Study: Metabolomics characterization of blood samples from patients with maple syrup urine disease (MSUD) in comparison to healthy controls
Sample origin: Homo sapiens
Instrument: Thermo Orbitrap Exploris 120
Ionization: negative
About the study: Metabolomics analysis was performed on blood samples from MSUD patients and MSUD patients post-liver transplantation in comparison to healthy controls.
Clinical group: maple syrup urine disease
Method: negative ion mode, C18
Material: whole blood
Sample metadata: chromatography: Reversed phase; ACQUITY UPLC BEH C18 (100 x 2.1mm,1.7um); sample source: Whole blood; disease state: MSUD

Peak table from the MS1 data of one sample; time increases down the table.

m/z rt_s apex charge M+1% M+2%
75.7000 137 1.0e5 - - -
383.2419 137 9.6e4 - - -
85.2496 137 9.2e4 - - -
432.2610 137 9.1e4 - - -
913.5147 137 6.3e4 - - -
240.0593 137 5.9e4 - - -
583.5137 137 5.8e4 - - -
924.4540 137 4.6e4 - - -
433.2572 137 1.6e5 1 39 -
671.2677 137 1.5e5 1 47 -
581.3213 137 8.7e4 - - -
363.2573 137 8.5e4 - - -
950.6101 137 6.1e4 - - -
130.0873 137 5.2e4 - - -
122.0235 137 4.9e4 - - -
434.2992 137 4.7e4 - - -
598.3083 137 4.2e4 - - -
158.9118 137 4.2e4 - - -
869.6108 137 6.9e5 - - -
157.1234 137 1.6e5 - - -
765.2480 137 1.4e5 1 40 -
369.3011 137 8.5e4 - - -
824.5447 137 7.4e4 - - -
891.5312 137 6.6e4 - - -
172.1061 137 6.0e4 - - -
936.5943 137 4.9e4 - - -
305.2487 137 4.7e4 - - -
854.5917 137 4.4e5 1 54 18
830.4956 137 7.2e4 1 69 -
117.0205 137 5.3e4 - - -
660.3495 137 4.9e4 - - -
419.2172 137 4.0e4 - - -
378.2415 138 6.3e5 1 21 -
239.2017 138 1.2e5 - - -
597.3046 138 1.1e5 - - -
597.5296 138 8.8e4 - - -
415.3219 138 5.1e4 - - -
159.1027 138 4.7e4 - - -
381.2471 138 9.8e4 - - -
523.2875 138 4.9e4 - - -
158.0122 138 4.3e4 - - -
353.2156 138 2.3e5 1 32 -
788.5445 138 1.9e5 - - -
604.3625 138 1.5e5 1 33 -
174.0020 138 8.3e4 - - -
509.2887 138 6.5e4 - - -
82.0285 138 6.0e4 - - -
302.9633 138 4.5e4 - - -
419.3178 138 4.3e4 - - -
381.2317 138 2.4e5 1 16 -
859.5345 138 1.7e5 - - -
389.2728 138 4.8e4 - - -
227.0741 138 4.1e4 - - -
522.2838 139 2.0e5 - - -
394.2631 139 3.2e5 - - -
393.2853 139 1.2e5 - - -
872.5853 139 6.2e4 - - -
171.1391 139 6.1e4 - - -
700.5283 139 4.2e4 - - -
489.2776 139 3.3e5 1 29 -
415.2637 139 2.8e5 1 32 -
478.2593 139 2.0e5 1 25 -
435.2956 139 1.8e5 - - -
728.5601 139 1.0e5 - - -
431.2264 139 1.0e5 - - -
582.5106 139 8.8e4 - - -
393.2940 139 8.5e4 - - -
515.1889 139 8.5e4 - - -
376.1879 139 6.7e4 - - -
451.2403 139 5.1e4 - - -
162.9339 139 4.1e4 - - -
115.9207 139 7.4e5 - - -
802.5967 139 1.5e5 - - -
860.5391 139 1.1e5 - - -
502.2941 139 9.3e4 - - -
435.2517 139 6.1e4 - - -
517.3898 139 5.5e4 - - -
132.9484 139 4.6e4 - - -
844.5623 139 4.3e4 - - -
265.2173 139 4.0e4 - - -
529.3133 140 1.3e5 - - -
504.2749 140 1.2e5 - - -
129.9758 140 5.6e4 - - -
801.5484 140 4.6e4 - - -
736.4928 140 3.6e5 - - -
112.0153 140 1.2e5 - - -
285.2435 140 1.1e5 - - -
133.0314 140 1.1e5 - - -
871.5819 140 1.0e5 - - -
422.2766 140 8.4e4 - - -
339.2102 140 8.3e4 - - -
401.2099 140 7.4e4 - - -
123.0187 140 4.7e4 - - -
160.9355 140 7.2e5 - - -
607.4735 140 5.8e5 1 44 9
385.2361 140 4.5e5 1 24 -
635.5078 140 2.7e5 1 53 -
388.2106 140 2.3e5 - - -
441.2794 140 2.2e5 1 24 -
353.3062 140 2.0e5 1 31 -
